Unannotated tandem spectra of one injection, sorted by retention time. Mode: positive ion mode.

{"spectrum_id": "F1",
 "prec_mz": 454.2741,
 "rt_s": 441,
 "peaks": {"239.1438": 999, "240.1487": 147, "247.1106": 41, "262.1014": 42, "281.1533": 182, "359.1978": 80, "422.3044": 45}}

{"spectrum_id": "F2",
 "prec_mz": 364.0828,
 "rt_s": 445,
 "peaks": {"166.9881": 73, "167.9943": 63, "169.9876": 46, "181.0616": 71, "183.0748": 81, "197.0969": 75, "199.0414": 107, "214.0982": 85, "218.1885": 62, "236.2004": 307, "237.2211": 62, "260.0191": 560, "261.0234": 106, "262.0232": 66, "286.0344": 999, "287.0424": 81, "359.1338": 76, "364.0850": 677}}

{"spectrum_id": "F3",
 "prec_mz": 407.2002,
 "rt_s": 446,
 "peaks": {"173.0583": 272, "191.1448": 693, "192.1470": 201, "225.0892": 612, "226.0937": 193, "232.0552": 228, "239.0712": 201, "239.1381": 400, "240.1441": 377, "243.1393": 203, "251.1074": 811, "285.1068": 199, "303.1382": 999, "304.1470": 465, "317.2023": 224, "329.1533": 212, "358.2725": 182, "365.2520": 184}}

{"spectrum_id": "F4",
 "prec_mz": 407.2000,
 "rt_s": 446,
 "peaks": {"191.1453": 324, "193.1000": 92, "199.0722": 134, "203.0882": 101, "208.1040": 124, "223.1124": 138, "225.0931": 413, "226.0956": 115, "237.0730": 89, "239.1446": 93, "251.1052": 999, "252.1113": 101, "281.1814": 151, "303.1392": 790, "304.1396": 92, "317.2019": 460, "329.1498": 226, "407.1978": 249}}

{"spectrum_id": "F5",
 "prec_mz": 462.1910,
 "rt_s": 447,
 "peaks": {"167.9901": 133, "187.0334": 140, "230.0800": 135, "231.2166": 126, "249.1989": 156, "274.0691": 152, "277.2089": 142, "278.2209": 141, "279.1641": 141, "288.1162": 130, "294.1266": 135, "387.0988": 283, "388.1024": 151, "418.1966": 529, "445.1518": 130, "446.2080": 131, "460.2775": 123, "462.1893": 999}}

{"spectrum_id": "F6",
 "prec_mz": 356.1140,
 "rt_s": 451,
 "peaks": {"166.9885": 75, "173.0975": 43, "189.1281": 185, "190.1356": 61, "228.0514": 45, "231.0176": 61, "265.0468": 74, "266.0633": 89, "267.0700": 94, "269.0631": 85, "287.0132": 64, "300.0500": 413, "301.0507": 54, "302.1510": 54, "308.1124": 72, "309.2919": 57, "321.2797": 54, "356.1153": 999}}

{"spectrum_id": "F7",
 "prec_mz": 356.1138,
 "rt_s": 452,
 "peaks": {"175.1115": 105, "179.9908": 204, "189.1322": 230, "211.1425": 97, "284.7123": 105, "287.1423": 232, "300.0504": 423, "301.0658": 91, "302.0547": 150, "306.2196": 103, "307.3165": 148, "308.1252": 117, "309.1133": 117, "322.1106": 105, "322.2142": 132, "333.1328": 137, "351.2011": 101, "356.1094": 999}}

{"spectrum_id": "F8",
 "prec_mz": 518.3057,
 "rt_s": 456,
 "peaks": {"188.1443": 796, "189.1455": 61, "228.1002": 205, "254.1270": 70, "287.1441": 65, "306.1896": 55, "310.1793": 547, "311.1770": 107, "313.1586": 66, "330.1848": 59, "332.1671": 56, "336.1978": 193, "391.2046": 224, "393.2136": 55, "414.2426": 999, "415.2415": 291, "464.0689": 63, "518.3031": 111}}

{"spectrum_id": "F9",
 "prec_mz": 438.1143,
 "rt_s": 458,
 "peaks": {"196.1232": 64, "208.1297": 108, "226.1507": 68, "271.1695": 65, "283.2656": 100, "301.0749": 95, "311.0838": 71, "330.0762": 165, "331.1083": 59, "332.1452": 64, "387.1206": 64, "393.1307": 114, "404.1283": 102, "405.1358": 999, "406.0868": 56, "406.1383": 216, "410.1338": 59, "438.1157": 904}}

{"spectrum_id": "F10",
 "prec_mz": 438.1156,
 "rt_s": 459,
 "peaks": {"249.1138": 57, "258.9363": 65, "284.1045": 59, "300.1025": 99, "311.1201": 56, "328.0951": 55, "329.0651": 122, "330.0784": 243, "331.0757": 96, "333.2090": 70, "377.1410": 61, "380.1270": 54, "392.1223": 53, "393.1386": 79, "404.1258": 56, "405.1344": 824, "406.1358": 283, "438.1136": 999}}

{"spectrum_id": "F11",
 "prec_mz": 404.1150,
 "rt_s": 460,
 "peaks": {"166.9853": 145, "195.0844": 217, "208.0213": 146, "208.0861": 212, "222.1042": 154, "223.1114": 384, "237.1250": 272, "238.1316": 245, "239.1353": 193, "255.0809": 186, "265.0541": 187, "275.2410": 176, "277.0573": 150, "315.2224": 146, "332.1076": 163, "356.1211": 194, "371.1376": 167, "404.1155": 999}}

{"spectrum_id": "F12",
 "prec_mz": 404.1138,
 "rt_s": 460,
 "peaks": {"167.0973": 133, "191.1474": 108, "195.0807": 142, "210.0002": 147, "211.1176": 106, "223.1104": 439, "237.1243": 121, "238.1337": 125, "265.0483": 117, "268.0597": 146, "275.2368": 132, "300.0507": 138, "332.3046": 113, "346.1299": 117, "370.1281": 287, "371.1324": 112, "377.1985": 130, "404.1148": 999}}

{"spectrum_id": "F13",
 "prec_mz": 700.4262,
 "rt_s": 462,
 "peaks": {"210.1236": 193, "211.1327": 999, "229.1464": 606, "230.1467": 197, "235.1078": 166, "256.1291": 262, "266.2382": 171, "271.0929": 173, "281.0193": 254, "309.2807": 504, "313.1332": 169, "339.1780": 395, "357.1941": 427, "435.2187": 186, "457.2767": 178, "518.1116": 179, "616.6611": 207, "696.3521": 191}}

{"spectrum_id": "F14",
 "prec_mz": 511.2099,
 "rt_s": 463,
 "peaks": {"97.9711": 69, "181.0641": 80, "239.1731": 60, "243.1442": 65, "251.0422": 127, "259.1173": 62, "261.0118": 76, "283.2685": 62, "289.1403": 73, "349.0970": 74, "397.2678": 148, "409.9718": 61, "425.9889": 86, "439.1743": 60, "456.3168": 80, "504.1867": 69, "508.2813": 114, "511.2107": 999}}

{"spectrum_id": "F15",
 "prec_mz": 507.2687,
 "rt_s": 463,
 "peaks": {"175.1456": 92, "195.1074": 97, "215.1572": 100, "232.1106": 98, "237.0945": 86, "247.9544": 97, "249.1119": 217, "250.1022": 83, "261.0126": 92, "293.0460": 96, "295.1360": 84, "350.1867": 98, "381.1712": 105, "425.9856": 238, "449.1467": 85, "473.2393": 120, "505.3072": 98, "507.2678": 999}}

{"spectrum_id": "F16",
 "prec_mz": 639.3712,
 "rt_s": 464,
 "peaks": {"191.1481": 81, "197.1048": 86, "214.1960": 90, "229.1800": 172, "333.1844": 87, "334.1714": 131, "359.1900": 92, "384.2679": 91, "411.1972": 136, "467.2240": 130, "485.3191": 104, "487.3207": 83, "544.3459": 97, "581.6370": 98, "604.3240": 117, "635.4045": 98, "637.3937": 238, "639.3720": 999}}

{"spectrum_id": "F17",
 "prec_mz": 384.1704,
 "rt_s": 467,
 "peaks": {"202.1670": 63, "203.0201": 43, "209.1096": 45, "227.1795": 40, "231.0344": 55, "235.1925": 37, "248.9407": 56, "283.1611": 40, "314.0918": 329, "315.0994": 70, "325.2907": 42, "347.1607": 44, "352.1367": 40, "356.2236": 49, "365.2378": 49, "381.3394": 73, "382.3262": 52, "384.1692": 999}}

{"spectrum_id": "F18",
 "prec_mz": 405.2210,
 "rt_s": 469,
 "peaks": {"167.9965": 47, "249.1280": 999, "250.1304": 217, "327.1731": 883, "328.1751": 177}}

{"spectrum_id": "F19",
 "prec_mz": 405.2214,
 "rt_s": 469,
 "peaks": {"193.1085": 45, "249.1272": 936, "250.1294": 169, "251.1297": 53, "327.1759": 999, "328.1768": 158}}

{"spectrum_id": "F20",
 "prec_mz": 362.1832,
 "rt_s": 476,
 "peaks": {"216.0816": 104, "255.1361": 125, "257.1202": 620, "267.0917": 107, "268.0918": 119, "268.3018": 239, "283.2607": 163, "284.2639": 143, "285.0987": 701, "286.1004": 217, "298.1714": 128, "303.1097": 370, "312.1374": 156, "312.1644": 102, "317.1757": 98, "331.0688": 117, "360.3652": 194, "362.1826": 999}}

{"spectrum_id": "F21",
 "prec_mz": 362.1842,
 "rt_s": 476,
 "peaks": {"207.0770": 95, "229.1458": 97, "248.1151": 472, "255.2085": 87, "267.0894": 96, "285.1000": 999, "286.1033": 354, "287.2399": 94, "298.1592": 296, "303.1092": 845, "305.1223": 110, "307.2501": 103, "312.1433": 187, "331.0680": 277, "340.3270": 117, "342.2503": 108, "351.1404": 97, "362.1828": 538}}

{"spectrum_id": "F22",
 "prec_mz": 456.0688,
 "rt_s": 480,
 "peaks": {"179.9939": 235, "181.0002": 96, "182.0093": 50, "191.9936": 145, "192.9962": 64, "207.0052": 991, "208.0070": 116, "209.0006": 63, "227.0634": 42, "255.0938": 266, "256.1011": 118, "257.1093": 82, "272.0560": 305, "273.0618": 84, "289.0831": 999, "290.0866": 302, "291.0835": 56}}

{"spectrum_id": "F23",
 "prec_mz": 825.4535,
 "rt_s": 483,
 "peaks": {"211.1332": 999, "229.1441": 797, "230.1467": 69, "269.0942": 305, "311.2920": 91, "329.2327": 115, "335.1375": 163, "339.1807": 148, "351.1774": 191, "353.1552": 88, "361.1173": 418, "369.1841": 97, "439.2688": 136, "453.2343": 91, "457.2808": 120, "479.2166": 311, "480.2166": 71, "707.3549": 126}}

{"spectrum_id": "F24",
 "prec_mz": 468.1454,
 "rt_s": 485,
 "peaks": {"209.0981": 45, "260.0205": 83, "286.0364": 105, "287.1434": 131, "311.2955": 112, "312.0499": 70, "364.0829": 999, "365.0865": 216, "366.0812": 95, "368.3527": 200, "369.3555": 60, "390.0955": 103, "468.1445": 727}}

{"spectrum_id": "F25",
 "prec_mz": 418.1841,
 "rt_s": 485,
 "peaks": {"153.0977": 24, "191.1426": 570, "192.1454": 45, "228.0477": 33, "240.0846": 33, "268.0750": 148, "276.2186": 26, "284.1414": 45, "397.2177": 41, "418.1854": 999}}

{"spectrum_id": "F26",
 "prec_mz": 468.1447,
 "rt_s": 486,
 "peaks": {"260.0190": 106, "286.0347": 95, "287.1437": 167, "311.2929": 277, "312.0486": 54, "312.2973": 54, "364.0813": 999, "365.0858": 219, "366.0816": 96, "368.3512": 435, "369.3528": 78, "390.1010": 90, "468.1451": 700}}

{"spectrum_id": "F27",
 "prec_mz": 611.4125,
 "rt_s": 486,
 "peaks": {"239.2329": 15, "244.1170": 9, "259.2426": 28, "269.1150": 9, "283.2612": 150, "284.2682": 36, "301.1215": 13, "301.1825": 13, "308.2713": 14, "309.2707": 16, "311.2886": 9, "347.1796": 9, "377.2159": 9, "421.2364": 15, "508.2690": 9, "513.3671": 20, "541.3190": 9, "611.4122": 999}}

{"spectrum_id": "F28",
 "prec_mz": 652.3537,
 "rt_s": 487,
 "peaks": {"173.0784": 134, "225.1073": 257, "225.1257": 448, "231.1499": 140, "268.1111": 430, "307.2589": 601, "308.2661": 470, "330.1508": 352, "350.1851": 999, "351.1815": 215, "362.1591": 161, "423.2058": 224, "434.2114": 364, "435.2146": 179, "450.1873": 195, "466.2152": 176, "548.2938": 785, "549.2960": 367}}

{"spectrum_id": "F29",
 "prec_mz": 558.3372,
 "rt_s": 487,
 "peaks": {"188.1497": 87, "193.1230": 58, "226.0792": 54, "239.1429": 999, "240.1449": 260, "265.1580": 142, "267.1364": 57, "282.1416": 62, "307.2601": 125, "326.0110": 57, "343.2075": 469, "344.2062": 132, "345.2187": 72, "389.2625": 80, "391.3445": 59, "523.2551": 240, "555.4078": 142, "556.4089": 65}}

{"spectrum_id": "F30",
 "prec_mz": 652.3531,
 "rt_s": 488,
 "peaks": {"225.1007": 181, "268.1089": 474, "307.2600": 295, "330.1440": 621, "349.2054": 217, "350.1849": 999, "351.1859": 177, "362.1481": 243, "388.1679": 185, "434.2094": 652, "444.2347": 220, "449.1919": 249, "466.2116": 669, "541.1761": 232, "548.2903": 954, "549.2916": 457, "597.2438": 228, "598.2388": 180}}

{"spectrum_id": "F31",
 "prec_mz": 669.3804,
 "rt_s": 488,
 "peaks": {"225.1019": 184, "225.1269": 92, "268.1086": 291, "269.1091": 110, "324.2030": 90, "330.1489": 230, "350.1836": 579, "381.1283": 114, "423.2074": 289, "434.2038": 330, "449.2451": 88, "466.2180": 137, "548.2939": 999, "549.2901": 342, "652.3502": 270, "653.3615": 272, "666.3753": 153, "667.3739": 162}}

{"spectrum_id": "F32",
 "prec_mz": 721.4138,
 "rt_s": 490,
 "peaks": {"195.0048": 14, "210.0682": 15, "219.2106": 13, "225.1485": 14, "229.1578": 11, "266.1909": 10, "311.2878": 12, "312.2942": 13, "325.2702": 24, "412.2630": 11, "446.1920": 14, "549.4824": 39, "551.3012": 11, "551.4996": 43, "691.2974": 12, "705.3939": 14, "719.4113": 30, "721.4120": 999}}

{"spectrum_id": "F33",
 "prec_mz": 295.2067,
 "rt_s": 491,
 "peaks": {"195.0802": 145, "202.0468": 133, "207.1099": 133, "209.0988": 55, "211.1433": 126, "214.2168": 939, "215.2186": 126, "217.1580": 311, "218.1621": 82, "237.0108": 71, "238.1644": 111, "242.2541": 123, "245.0605": 113, "265.1790": 85, "267.0029": 125, "295.2066": 999}}

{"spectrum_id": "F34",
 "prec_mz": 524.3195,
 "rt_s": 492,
 "peaks": {"184.0795": 999, "185.0854": 61, "186.0776": 51, "191.1443": 98, "283.2589": 97, "334.1832": 52, "469.2596": 42}}

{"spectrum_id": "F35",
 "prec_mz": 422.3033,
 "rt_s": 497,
 "peaks": {"168.0796": 138, "181.0813": 145, "181.1028": 135, "225.1274": 145, "249.1253": 353, "250.1319": 209, "251.1421": 176, "272.1450": 313, "279.1742": 145, "282.2802": 375, "283.2635": 270, "327.1765": 999, "328.1821": 201, "348.1067": 219, "366.1900": 141, "404.2911": 138, "405.2936": 153, "422.3010": 718}}

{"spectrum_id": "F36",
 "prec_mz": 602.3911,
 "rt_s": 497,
 "peaks": {"167.9907": 88, "211.1306": 312, "229.1464": 141, "231.0988": 91, "239.1392": 90, "307.2614": 156, "309.2723": 107, "311.3014": 97, "312.3026": 89, "357.1924": 90, "413.2151": 794, "414.2200": 163, "431.2447": 158, "433.2278": 85, "433.2467": 103, "560.8143": 95, "585.3641": 999, "586.3728": 407}}

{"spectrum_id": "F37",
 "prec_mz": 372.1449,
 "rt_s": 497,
 "peaks": {"191.1440": 78, "260.0180": 248, "316.0837": 999, "317.0880": 199, "318.0768": 59, "372.1442": 606}}

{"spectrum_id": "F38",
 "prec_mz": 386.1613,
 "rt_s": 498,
 "peaks": {"167.9957": 88, "188.1510": 49, "201.1634": 58, "227.0456": 43, "244.1105": 41, "260.0209": 962, "261.0196": 91, "262.0140": 103, "267.2116": 95, "285.2236": 57, "325.2008": 45, "347.0667": 44, "384.3163": 39, "384.3547": 40, "386.1605": 999}}

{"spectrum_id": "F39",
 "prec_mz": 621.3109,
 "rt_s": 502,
 "peaks": {"176.0741": 7, "223.0548": 8, "231.0979": 8, "253.1321": 14, "296.1159": 6, "352.1884": 8, "361.6981": 7, "377.0847": 11, "407.2509": 11, "415.1332": 7, "433.1537": 114, "434.1535": 31, "435.1595": 7, "491.2640": 7, "565.2499": 139, "566.2496": 45, "567.2524": 11, "621.3087": 999}}

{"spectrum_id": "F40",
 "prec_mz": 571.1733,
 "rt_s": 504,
 "peaks": {"172.1119": 53, "190.1609": 53, "201.1659": 56, "244.0043": 70, "248.0300": 77, "335.0684": 53, "350.3011": 54, "369.1545": 56, "377.0444": 229, "399.0270": 515, "400.0253": 107, "401.0289": 98, "404.1869": 347, "405.1830": 80, "472.4343": 51, "569.2255": 69, "569.4592": 59, "571.1710": 999}}

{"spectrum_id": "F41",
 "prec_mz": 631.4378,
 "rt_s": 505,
 "peaks": {"191.1450": 27, "239.1408": 47, "283.2682": 51, "298.3094": 42, "311.2909": 83, "320.2609": 26, "339.3385": 26, "477.2792": 223, "478.2847": 92, "479.2776": 43, "493.1853": 24, "571.1747": 44, "572.1758": 69, "574.1958": 27, "628.4082": 27, "628.8636": 26, "629.4015": 36, "631.4381": 999}}

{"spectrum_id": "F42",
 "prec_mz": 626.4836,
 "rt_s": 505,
 "peaks": {"166.0844": 52, "167.1186": 40, "223.0661": 41, "283.2633": 999, "284.2663": 180, "307.0908": 43, "310.1781": 41, "311.2959": 98, "312.2948": 60, "477.2807": 125, "571.1719": 59, "623.3515": 55, "623.4336": 51, "624.5775": 47}}

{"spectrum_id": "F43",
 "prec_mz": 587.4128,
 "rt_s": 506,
 "peaks": {"189.1365": 11, "236.1436": 11, "252.0497": 11, "277.0603": 17, "278.0599": 13, "283.2585": 23, "285.2642": 12, "331.3107": 14, "341.2142": 12, "355.1096": 12, "412.2372": 11, "421.2586": 25, "530.3431": 21, "551.5521": 10, "569.5312": 128, "570.5372": 37, "585.3787": 11, "587.4131": 999}}

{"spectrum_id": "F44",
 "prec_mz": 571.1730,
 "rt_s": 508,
 "peaks": {"206.0068": 23, "235.1326": 23, "244.0069": 59, "297.2851": 21, "331.2146": 36, "331.3074": 22, "377.0478": 101, "378.0550": 22, "399.0277": 339, "400.0291": 90, "401.0244": 71, "404.1891": 303, "405.1897": 78, "551.5147": 25, "569.2845": 24, "569.3679": 23, "569.5330": 329, "571.1711": 999}}

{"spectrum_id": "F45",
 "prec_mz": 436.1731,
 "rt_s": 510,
 "peaks": {"178.0798": 55, "179.0867": 64, "192.0900": 39, "207.1208": 42, "223.1118": 245, "228.0507": 124, "254.0649": 94, "283.2629": 52, "301.1556": 170, "302.1621": 63, "312.1560": 40, "332.1100": 781, "333.1138": 244, "334.1026": 52, "358.1260": 928, "359.1283": 131, "360.1224": 77, "436.1737": 999}}

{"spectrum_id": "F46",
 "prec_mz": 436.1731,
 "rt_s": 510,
 "peaks": {"192.0921": 85, "195.0818": 55, "207.1172": 145, "209.1270": 43, "223.1145": 183, "224.1137": 47, "228.0509": 71, "229.0524": 52, "254.0648": 152, "261.1077": 41, "301.1601": 183, "332.1095": 968, "333.1157": 80, "358.1257": 779, "359.1253": 237, "360.1233": 80, "436.1736": 999}}

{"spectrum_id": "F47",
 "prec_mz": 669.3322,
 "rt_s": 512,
 "peaks": {"181.0238": 250, "290.1480": 99, "301.1552": 84, "313.1213": 86, "369.1830": 532, "370.1910": 160, "371.1938": 129, "375.2124": 99, "501.1488": 130, "501.3056": 84, "557.2113": 274, "558.2036": 80, "613.2714": 999, "614.2706": 227, "615.2928": 93, "666.4312": 91, "667.4081": 90, "669.3240": 317}}

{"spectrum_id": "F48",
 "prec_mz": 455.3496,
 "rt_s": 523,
 "peaks": {"171.1115": 67, "173.1318": 67, "193.1675": 61, "221.1065": 66, "229.1909": 59, "231.1767": 68, "233.1561": 64, "245.2270": 67, "267.2050": 77, "274.2123": 81, "289.0822": 62, "290.1970": 76, "359.0278": 63, "437.2275": 58, "437.3350": 202, "438.3414": 114, "452.4296": 82, "455.3480": 999}}

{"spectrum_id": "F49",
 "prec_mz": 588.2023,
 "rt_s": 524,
 "peaks": {"185.1335": 144, "195.0753": 187, "259.1011": 157, "277.0546": 251, "295.2458": 151, "299.1424": 400, "325.1592": 440, "326.1644": 305, "379.2572": 172, "403.2075": 999, "404.2101": 540, "405.2157": 286, "466.1216": 564, "504.3316": 172, "570.2007": 505, "571.2032": 159, "572.1945": 154, "583.1063": 156}}

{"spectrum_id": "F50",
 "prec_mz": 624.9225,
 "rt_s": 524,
 "peaks": {"177.1143": 75, "232.1329": 74, "237.0871": 78, "293.2218": 75, "311.2936": 999, "312.2982": 274, "359.2912": 75, "421.2414": 99, "504.2023": 72, "545.2612": 92, "561.3746": 80, "605.2840": 84, "605.5024": 129, "606.2777": 81, "622.0314": 257, "622.3616": 115, "623.2823": 350, "623.3758": 516}}

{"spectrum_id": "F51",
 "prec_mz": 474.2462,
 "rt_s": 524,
 "peaks": {"173.1344": 61, "175.1185": 41, "191.1436": 745, "192.1457": 76, "197.0954": 42, "225.1274": 86, "226.1278": 44, "268.0788": 78, "324.1430": 79, "418.1843": 999, "419.1892": 257, "420.1872": 87, "474.2467": 722}}

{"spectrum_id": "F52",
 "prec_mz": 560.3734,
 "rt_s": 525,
 "peaks": {"173.1334": 999, "174.1317": 200, "185.1330": 712, "199.1478": 241, "239.0950": 183, "249.0612": 260, "255.2146": 402, "256.2192": 216, "278.1704": 741, "311.2925": 663, "312.3026": 172, "313.2495": 174, "362.1813": 244, "452.1276": 205, "479.1200": 449, "480.1194": 255, "557.4083": 208, "558.4047": 190}}

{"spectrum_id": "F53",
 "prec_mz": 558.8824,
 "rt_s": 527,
 "peaks": {"233.1571": 43, "281.0501": 49, "309.2949": 54, "311.2952": 999, "312.2953": 244, "333.1893": 49, "348.1900": 41, "393.3139": 43, "401.2870": 48, "411.7738": 48, "422.2453": 42, "463.2465": 49}}

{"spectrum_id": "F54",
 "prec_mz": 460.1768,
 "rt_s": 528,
 "peaks": {"209.1325": 204, "210.1374": 58, "215.1426": 45, "222.1042": 121, "237.1278": 999, "238.1322": 179, "293.1892": 185, "294.1957": 42, "356.1128": 339, "357.1208": 64, "404.1152": 50, "460.1774": 83}}

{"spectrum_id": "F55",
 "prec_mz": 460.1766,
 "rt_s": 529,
 "peaks": {"207.0781": 44, "209.1324": 280, "222.1048": 128, "237.1275": 999, "238.1318": 153, "279.1721": 52, "293.1913": 150, "294.1921": 65, "356.1175": 266, "357.1160": 102, "358.1096": 76, "460.1767": 97}}

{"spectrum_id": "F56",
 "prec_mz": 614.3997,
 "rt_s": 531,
 "peaks": {"191.1429": 718, "192.1474": 200, "193.1477": 223, "202.0943": 200, "239.1442": 583, "267.1736": 196, "268.1060": 202, "295.2075": 999, "343.2077": 801, "344.2065": 313, "399.2706": 594, "411.1520": 187, "447.2690": 446, "463.2637": 412, "492.7845": 195, "611.3973": 371, "612.3724": 240, "612.4443": 210}}

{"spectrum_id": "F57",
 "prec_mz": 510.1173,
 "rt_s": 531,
 "peaks": {"176.1451": 694, "192.1820": 171, "201.1695": 181, "204.1842": 180, "227.0638": 380, "234.0425": 171, "246.0202": 197, "261.0523": 181, "287.1445": 363, "310.1571": 467, "313.1526": 188, "313.1843": 190, "342.2378": 194, "343.1306": 999, "344.1275": 187, "345.1250": 230, "391.2047": 472, "507.3574": 180}}

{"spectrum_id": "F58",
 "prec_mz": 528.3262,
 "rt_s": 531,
 "peaks": {"193.0596": 131, "195.0769": 250, "209.1349": 999, "212.0690": 139, "225.1289": 320, "237.1267": 164, "251.1412": 251, "271.1321": 164, "278.2485": 176, "287.0602": 188, "356.2032": 183, "362.0687": 147, "377.1290": 132, "405.2159": 170, "433.2498": 271, "446.2158": 197, "525.3589": 149, "525.4767": 163}}

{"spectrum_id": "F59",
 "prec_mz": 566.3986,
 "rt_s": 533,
 "peaks": {"188.1242": 99, "191.1430": 999, "192.1458": 249, "206.1319": 115, "239.1415": 816, "240.1464": 322, "265.1500": 128, "266.1777": 85, "267.1438": 114, "295.2016": 135, "337.2180": 157, "338.3881": 82, "339.3071": 100, "351.2693": 831, "352.2705": 230, "399.2688": 259, "400.2691": 98, "429.2764": 131}}

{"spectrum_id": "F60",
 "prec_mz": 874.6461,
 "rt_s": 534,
 "peaks": {"311.2956": 999, "312.2974": 163, "313.2973": 52, "502.3273": 45}}

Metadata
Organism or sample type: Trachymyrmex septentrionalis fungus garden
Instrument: maXis
Sample: material: fungus garden; method: C18 reversed phase, ESI, maXis Q-TOF; extract: dichloromethane/methanol
Project: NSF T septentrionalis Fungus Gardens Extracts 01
